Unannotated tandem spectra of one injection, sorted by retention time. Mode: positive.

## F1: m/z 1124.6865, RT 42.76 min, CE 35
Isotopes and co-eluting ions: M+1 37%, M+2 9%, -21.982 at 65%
1106.6461 26
1105.6926 25
1096.6355 4
1095.5865 3
1067.6772 2
1066.6049 95
1065.6206 100
1062.6646 2
1061.6531 1
1038.6841 4
1037.6343 3
995.6270 7
994.5551 8
948.6064 2
899.5544 1
898.5642 2
881.4650 1
864.5289 1
863.5221 2

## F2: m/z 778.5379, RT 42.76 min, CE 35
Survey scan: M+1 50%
760.4396 13
742.4650 29
731.8441 12
705.4713 10
701.2922 5
699.3715 8
666.4918 49
665.5279 28
659.6174 13
606.3970 7
595.3491 24
575.2703 9
573.6168 42
548.7332 93
521.3936 6
518.5052 18
500.3942 100
484.3251 11
435.0286 8
431.2436 18
429.2899 7
425.3869 6
408.2563 14
395.3792 3
390.2551 31
360.0860 27
332.1890 7
299.0684 12
282.9556 3

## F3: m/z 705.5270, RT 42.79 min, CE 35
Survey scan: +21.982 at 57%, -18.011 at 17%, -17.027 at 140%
689.5339 2
613.6222 4
609.3253 2
595.4937 100
577.4741 1
573.4424 1
539.5002 2
503.6072 1
495.3383 2
451.2703 1
447.0908 1
426.3411 1
412.9791 1
330.8363 1
329.2639 1

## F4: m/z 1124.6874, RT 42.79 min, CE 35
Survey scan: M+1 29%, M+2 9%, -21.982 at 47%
1106.6620 25
1105.6663 21
1096.7585 3
1095.6980 4
1067.6372 1
1066.6556 100
1065.6602 90
1062.6987 1
1038.6758 3
1037.6780 3
995.5508 6
994.4995 8
948.6096 1
899.5798 1
898.5714 2
864.7057 2
863.6063 1

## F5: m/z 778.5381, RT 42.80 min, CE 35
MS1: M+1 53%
760.6755 8
759.7819 15
742.6280 11
736.3603 9
725.5242 5
700.3378 8
692.4352 11
680.0891 21
666.6066 46
665.4459 77
660.5739 5
654.9692 23
649.0856 6
644.3316 8
621.6823 22
610.7230 25
595.6203 7
589.4885 8
577.2763 8
576.0329 12
561.6379 6
550.0843 31
549.0030 37
543.0358 7
525.4756 7
518.3737 57
504.3110 6
500.2621 100
497.2689 6
422.4883 16
390.4235 6
387.4658 10
367.2090 20
328.2027 11
297.2436 7
275.0019 5

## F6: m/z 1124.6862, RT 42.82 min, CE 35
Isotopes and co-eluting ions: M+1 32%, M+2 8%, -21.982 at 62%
1106.6617 24
1105.7084 21
1096.6781 3
1095.6829 4
1067.4712 2
1066.6581 92
1065.6383 100
1062.8209 1
1061.6979 2
1038.7499 4
1037.5906 3
995.5865 8
994.5696 7
948.7760 1
899.5630 1
898.4828 2
864.5242 3
863.5000 2

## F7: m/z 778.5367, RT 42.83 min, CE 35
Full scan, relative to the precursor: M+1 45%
760.5610 12
759.6812 19
742.4656 7
734.2032 5
719.4361 15
716.4739 5
698.6952 6
680.3709 12
666.4202 23
665.3950 69
648.5558 10
632.4647 14
631.4562 9
628.3047 7
609.4671 12
595.4229 18
589.1908 18
561.2299 6
550.4627 6
548.4550 17
522.9966 13
518.6294 8
518.0140 66
515.2185 8
511.5557 8
510.3854 8
500.3074 100
497.0551 13
441.3663 5
419.2723 8
389.4310 16
387.1994 30
335.3058 7
302.7733 12
280.8758 7
273.1494 12

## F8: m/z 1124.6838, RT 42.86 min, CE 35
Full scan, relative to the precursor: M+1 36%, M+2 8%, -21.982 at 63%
1106.6467 26
1105.6924 15
1096.7019 4
1095.6875 2
1067.6633 2
1066.6392 100
1065.6661 56
1062.7651 2
1038.7007 4
1037.6714 2
995.6381 6
994.6849 6
949.7139 1
899.5211 1
898.5762 1
864.4645 2
863.4275 2

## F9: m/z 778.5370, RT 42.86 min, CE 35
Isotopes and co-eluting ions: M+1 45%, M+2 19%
761.4509 14
759.7313 46
748.2711 16
742.6706 19
724.3168 10
706.5590 40
666.4212 88
613.7711 6
602.7033 38
598.6014 12
579.3426 9
576.8397 3
573.3333 11
558.8610 60
545.3615 5
518.9936 5
518.2878 53
505.0995 6
503.8518 5
502.7931 34
501.9385 21
500.3472 100
484.1351 11
441.3899 8
417.2142 9
388.3386 7
372.9490 9
339.1076 9
310.1714 8
308.3499 15
298.3545 24
293.2281 10
281.1390 21
251.2056 16
241.1505 5

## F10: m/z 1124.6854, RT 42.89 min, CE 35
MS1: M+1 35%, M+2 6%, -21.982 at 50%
1106.6403 24
1105.6415 18
1096.6282 4
1095.6610 3
1067.6187 1
1066.6489 100
1065.6790 84
1062.7174 2
1061.6335 1
1038.6660 4
1037.6527 2
995.6492 7
994.5798 6
949.7224 1
899.6675 1
898.5354 2
864.5602 2
863.5009 2

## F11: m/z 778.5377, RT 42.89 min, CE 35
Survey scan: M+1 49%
763.7203 8
761.2375 7
760.4634 17
759.0117 11
742.5067 11
734.9582 2
729.5529 10
721.7416 3
719.4572 8
718.7458 5
700.4085 3
699.6965 9
679.9756 11
666.2388 49
647.3076 13
615.3195 4
553.6422 26
518.9087 7
518.2923 33
506.6144 12
500.4325 100
499.1248 4
497.6079 7
485.9588 7
475.1290 6
446.8760 6
444.2107 15
431.2398 5
368.2812 4
357.3547 2
355.2356 6
340.9903 4
333.9926 4
326.3219 7
282.9138 2
281.0941 6

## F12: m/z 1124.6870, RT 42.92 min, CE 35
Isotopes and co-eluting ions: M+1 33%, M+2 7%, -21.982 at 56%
1106.6658 25
1105.6569 13
1096.7041 4
1095.6615 2
1067.6014 1
1066.6489 100
1065.6365 60
1062.7949 2
1038.6421 4
1037.6306 2
995.5953 7
994.5835 5
899.6124 1
898.5751 1
864.4630 2
863.5334 2

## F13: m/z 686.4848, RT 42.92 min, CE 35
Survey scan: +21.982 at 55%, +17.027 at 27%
658.9514 11
648.1839 20
627.5136 12
625.7150 49
615.9622 16
606.5781 18
601.7043 10
599.4549 7
588.3666 16
574.5219 100
486.0845 7
484.1998 15
473.1881 5
440.7928 6
430.3293 14
408.3290 10
365.4299 14
346.2742 13
341.1668 7
279.1198 3
253.2731 3

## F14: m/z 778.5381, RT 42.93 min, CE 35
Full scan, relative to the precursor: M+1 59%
760.5088 13
750.3105 53
714.5482 19
699.4311 25
698.6103 7
666.6758 48
665.3585 47
662.5347 10
657.1763 8
648.8381 17
647.6013 51
639.3378 8
637.4169 33
618.4864 35
616.3975 20
615.4318 9
606.8126 11
602.5225 17
595.4901 30
589.9828 42
572.4369 11
567.0964 21
564.4750 74
535.2499 9
518.6310 100
518.0157 59
514.1796 20
502.5669 14
500.4144 100
498.1954 9
491.4977 21
404.0465 11
356.9282 12
343.2115 9
332.3264 22
280.9931 37

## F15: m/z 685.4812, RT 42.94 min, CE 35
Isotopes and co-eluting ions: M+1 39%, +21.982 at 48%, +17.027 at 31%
669.1644 12
667.0997 63
626.5219 10
605.4038 23
598.6349 7
587.4108 68
581.2458 8
573.3383 100
572.3210 15
571.4496 20
515.2125 13
512.8738 5
502.3618 76
429.1994 9
424.9751 11
421.6906 10
407.0878 7
403.3268 40
387.3891 10
333.0782 10
306.8905 10
277.2167 19
273.3041 8
261.3298 16

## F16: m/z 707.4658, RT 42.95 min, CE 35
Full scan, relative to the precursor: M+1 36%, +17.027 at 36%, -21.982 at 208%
629.5246 1
613.5480 5
599.4686 1
595.5305 100
577.5449 2
573.5894 3
539.5038 3
503.3982 1
499.5099 1

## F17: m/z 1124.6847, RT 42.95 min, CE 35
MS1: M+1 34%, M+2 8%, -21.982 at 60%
1106.6512 25
1105.6364 13
1096.6302 5
1095.6665 2
1067.6927 2
1066.6157 100
1065.6332 67
1062.7233 2
1038.7255 3
1037.8856 3
995.6946 6
994.6071 5
949.6129 2
899.5562 1
898.5985 2
864.5614 2
863.5205 2

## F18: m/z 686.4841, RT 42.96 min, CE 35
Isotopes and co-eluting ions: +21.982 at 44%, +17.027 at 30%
671.4074 17
669.6563 29
668.3774 60
667.2972 6
654.5578 22
625.9847 76
611.5207 5
609.2279 9
606.6208 4
599.4233 28
594.3202 11
588.3465 26
586.4553 10
574.8028 23
574.1655 100
570.5208 17
545.2509 8
509.4767 6
490.4274 13
474.4518 11
473.0688 8
449.0707 14
408.2642 4
404.4604 11
353.0548 29
305.1298 16

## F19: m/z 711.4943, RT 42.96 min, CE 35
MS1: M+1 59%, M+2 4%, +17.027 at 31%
693.6767 2
631.4117 2
613.3224 9
600.1154 2
599.4748 100
570.4190 2
487.4535 1
459.3995 2
454.1449 1
416.4841 2
379.4644 2
366.8204 2

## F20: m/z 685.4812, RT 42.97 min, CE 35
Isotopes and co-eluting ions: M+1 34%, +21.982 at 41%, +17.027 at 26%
668.1187 10
667.4435 80
650.4047 31
630.1393 10
627.0714 33
613.6041 15
605.6807 100
587.6091 74
583.2339 20
573.6395 62
517.5649 35
503.4265 29
495.3765 13
475.2585 26
446.3018 24
428.8443 12
426.4079 32
425.3842 26
421.4238 27
415.2850 22
406.9858 10
353.8304 18
348.0736 8
333.3639 22
317.3251 58
313.2802 18
261.0375 8
255.1725 23
195.1426 7

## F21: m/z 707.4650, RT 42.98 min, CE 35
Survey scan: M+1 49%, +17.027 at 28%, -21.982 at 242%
689.4165 5
628.6032 1
614.4620 1
613.6506 10
609.6290 1
595.4144 100
577.4733 3
573.3455 3
559.4286 2
539.6277 4
521.5403 3
503.4316 1
469.2476 1
451.1996 2
447.4987 2
317.3580 1
315.2706 1

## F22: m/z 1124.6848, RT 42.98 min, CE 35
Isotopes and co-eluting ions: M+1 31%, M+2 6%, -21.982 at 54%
1106.6217 27
1105.6661 9
1096.6837 4
1095.6997 1
1067.7322 1
1066.6792 100
1065.7241 51
1062.6768 1
1038.6208 4
1037.7301 2
995.5466 7
994.5753 5
967.6871 1
949.6993 2
899.6755 1
898.6802 1
864.6105 2
863.6147 1

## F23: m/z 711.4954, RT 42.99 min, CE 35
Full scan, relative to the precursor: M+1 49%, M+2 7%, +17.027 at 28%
693.8736 5
613.4274 8
599.5371 100
597.6801 3
595.3851 2
590.4141 1
570.1313 2
567.5290 2
553.2614 1
543.6109 2
514.9754 4
491.1195 1
487.3868 2
471.1398 1
441.2634 2
429.4323 1
285.2634 2

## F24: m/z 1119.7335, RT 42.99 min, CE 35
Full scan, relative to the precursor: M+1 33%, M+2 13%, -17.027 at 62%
1101.7460 22
1092.8881 16
1091.8033 100
1075.5337 27
1061.8350 37
1044.8787 45
1041.3768 35
1008.7632 52
990.2810 15
962.6605 54
930.6841 5
920.7888 7
920.1859 22
910.6296 35
896.6488 4
836.7196 10
789.5112 18
763.4437 16
753.5819 23
745.4122 18
722.7906 8
716.5223 6
655.2177 5
524.5524 8

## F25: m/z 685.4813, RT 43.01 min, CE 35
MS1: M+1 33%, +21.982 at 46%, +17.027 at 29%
671.5258 3
667.2903 5
656.2511 19
649.6038 13
625.3054 6
605.5357 6
600.0402 4
596.5113 19
587.5399 57
581.0620 16
573.3807 100
517.9512 5
476.4871 3
474.0989 5
473.1539 5
425.8884 3
413.2588 2
407.1148 3
404.9404 11
373.1837 10
313.1551 15
305.2623 6
301.3771 4
291.2525 3
263.8664 2
233.2081 2
195.1112 3

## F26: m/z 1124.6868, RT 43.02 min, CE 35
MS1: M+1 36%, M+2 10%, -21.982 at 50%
1106.6404 24
1105.6506 24
1096.7361 3
1095.6592 4
1067.6793 1
1066.6235 92
1065.6481 100
1062.8196 1
1061.7279 2
1038.6958 4
1037.7200 4
995.6584 7
994.6025 7
976.5043 1
949.6909 1
948.4846 1
899.5826 1
898.5482 1
881.5388 1
864.4895 2
863.5045 2

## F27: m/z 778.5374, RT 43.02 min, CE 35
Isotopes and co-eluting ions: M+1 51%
761.4230 13
760.3320 47
700.4031 6
683.5378 6
680.2565 4
666.5274 56
665.5224 53
657.3621 22
656.6855 19
638.4568 7
637.5860 3
622.2892 3
621.1494 10
615.9898 11
614.6205 8
595.4576 14
588.8837 4
567.4855 10
558.4814 10
518.2909 34
507.3394 5
502.7732 4
500.3979 100
497.0926 3
483.2420 5
451.6556 9
444.9564 4
393.1479 11
371.2797 8
369.3673 6
365.3520 8
349.2196 5
328.2768 4
321.2913 4
280.9178 19
243.2348 6

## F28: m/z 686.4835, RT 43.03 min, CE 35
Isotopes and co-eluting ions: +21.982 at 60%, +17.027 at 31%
669.3260 28
668.2585 62
667.5862 43
658.1251 10
654.9610 42
640.7137 12
626.3897 40
610.6573 43
588.3641 85
574.3641 100
558.4025 79
541.8953 52
538.3789 18
524.0687 34
495.2534 16
477.0817 25
317.3378 46
261.1344 32

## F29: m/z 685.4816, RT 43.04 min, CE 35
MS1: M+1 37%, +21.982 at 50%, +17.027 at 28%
667.5068 61
652.7783 30
642.1171 51
627.2934 20
599.6054 17
594.6257 13
591.5256 28
587.5995 26
585.6544 45
573.6780 5
573.0253 100
535.3611 19
517.3755 17
513.0335 7
499.5707 27
472.9242 31
471.3761 14
448.0290 14
426.3790 17
397.0051 10
384.4305 15
330.7874 6
317.3445 55
261.2293 10

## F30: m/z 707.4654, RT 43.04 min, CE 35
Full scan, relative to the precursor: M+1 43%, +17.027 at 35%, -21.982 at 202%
689.6774 2
688.4798 1
675.5508 1
613.6350 6
609.5397 4
595.4304 100
573.3558 3
559.3784 1
536.5025 1
521.6785 2
519.4738 1
509.3707 1
503.5001 2
473.5274 1
469.1813 1
461.4879 1
453.4723 1
451.4023 2
447.4091 3
383.4062 1
333.2584 1
211.2112 1

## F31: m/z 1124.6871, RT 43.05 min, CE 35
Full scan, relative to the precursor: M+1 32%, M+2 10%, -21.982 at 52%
1106.6401 26
1105.6692 18
1096.6569 4
1095.6085 3
1067.6438 2
1066.6115 100
1065.6094 86
1062.6769 2
1038.6743 4
1037.7659 3
995.7054 7
994.6151 6
949.5458 1
899.5918 2
898.5781 1
864.5806 3
863.4982 2

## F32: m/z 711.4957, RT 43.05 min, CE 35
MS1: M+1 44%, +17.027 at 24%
693.0988 9
667.7948 2
666.2361 3
631.5862 6
622.0798 2
599.3693 100
570.4658 4
563.2718 6
526.6895 1
486.3204 5
473.1773 4
469.4128 5
451.2444 2
333.1190 3
331.1790 4
299.9966 3

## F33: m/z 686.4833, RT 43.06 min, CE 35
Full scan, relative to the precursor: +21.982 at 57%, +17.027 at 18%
668.4954 20
641.2184 15
628.0295 15
626.5042 4
612.2878 19
607.6851 11
588.4249 59
574.2717 100
545.4388 18
542.2387 32
489.3715 30
424.0853 35
407.1429 10
403.1346 8
373.7461 18
341.0135 33
334.0143 17
329.0235 28
317.2886 29
254.2096 6

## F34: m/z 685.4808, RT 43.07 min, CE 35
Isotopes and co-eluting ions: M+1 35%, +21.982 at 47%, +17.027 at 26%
667.6279 50
658.1249 8
653.3224 13
643.9298 4
621.5021 7
605.7104 15
588.3871 4
587.7816 15
573.3807 100
550.0754 16
502.4178 10
485.1874 10
471.0448 5
447.4014 3
442.2567 2
429.3052 7
427.9354 5
427.2899 2
425.3050 6
397.3318 12
385.3261 3
383.9564 3
348.1974 15
327.2113 17
317.2620 5
283.1679 6

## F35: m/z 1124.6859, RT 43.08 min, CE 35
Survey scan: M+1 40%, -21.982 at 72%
1106.6725 27
1105.6617 14
1096.7814 4
1095.5863 2
1066.6392 100
1065.7042 61
1062.7101 2
1038.6205 4
1037.6407 2
995.6025 8
994.5933 5
949.7393 1
899.5762 2
898.6085 1
864.6143 2
863.5439 1

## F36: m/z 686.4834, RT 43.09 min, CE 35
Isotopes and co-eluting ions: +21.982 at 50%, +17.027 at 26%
669.3276 4
668.4295 60
650.5153 17
643.6110 11
642.2208 19
633.7764 6
627.2986 22
626.6057 2
625.9593 26
622.4523 7
607.9427 9
602.5732 6
599.5527 12
591.6486 23
588.5001 36
574.3763 100
546.6371 7
505.9732 28
474.4462 29
354.9266 8
327.0903 7
261.3198 17
218.2080 3
212.2710 3

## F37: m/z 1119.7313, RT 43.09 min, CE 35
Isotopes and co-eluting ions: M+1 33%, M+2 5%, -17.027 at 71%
1102.0464 7
1101.4207 29
1092.8934 58
1091.6084 32
1055.2969 23
1013.4939 13
1008.7368 21
963.6429 36
949.4054 11
944.6154 7
942.6680 35
910.1266 15
901.4231 34
837.5070 100
752.6720 9
737.8879 9
654.3398 38
645.4667 13
602.3235 21
575.5002 25

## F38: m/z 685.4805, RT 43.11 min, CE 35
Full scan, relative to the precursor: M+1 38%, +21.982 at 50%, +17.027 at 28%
667.1230 72
635.8349 19
629.2407 7
612.3898 6
607.9456 25
605.5128 52
587.5084 43
573.5249 100
572.0631 34
539.5617 15
509.8291 9
503.1746 38
473.0931 16
456.6594 9
453.1366 10
429.0632 10
407.2148 17
331.2153 28
317.1595 6
246.8310 4

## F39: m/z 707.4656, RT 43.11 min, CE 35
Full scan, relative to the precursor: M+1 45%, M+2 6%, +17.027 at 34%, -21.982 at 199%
689.2929 2
613.3806 8
595.4973 100
577.0482 1
573.2509 1
559.3658 2
525.4037 1
521.4011 3
503.4566 2
487.5915 2
459.4847 1
451.5305 4
447.0824 1
408.9013 2
331.3094 1

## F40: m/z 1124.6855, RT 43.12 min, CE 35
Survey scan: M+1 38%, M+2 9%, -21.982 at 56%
1106.6545 27
1105.6598 17
1096.6711 4
1095.5420 3
1067.4360 2
1066.5900 100
1065.6173 82
1062.8103 2
1061.7198 1
1038.7887 3
1037.5962 3
995.7699 7
994.6411 7
949.6334 1
899.5348 1
898.5662 2
864.6577 2
863.4402 2

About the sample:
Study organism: Brassica oleracea var. capitata
MS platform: LTQ-FT (Thermo Fisher Scientific)
Sample: cultivar: Hatukoi; organism: Brassica oleracea var. capitata; tissue: leaf
Study: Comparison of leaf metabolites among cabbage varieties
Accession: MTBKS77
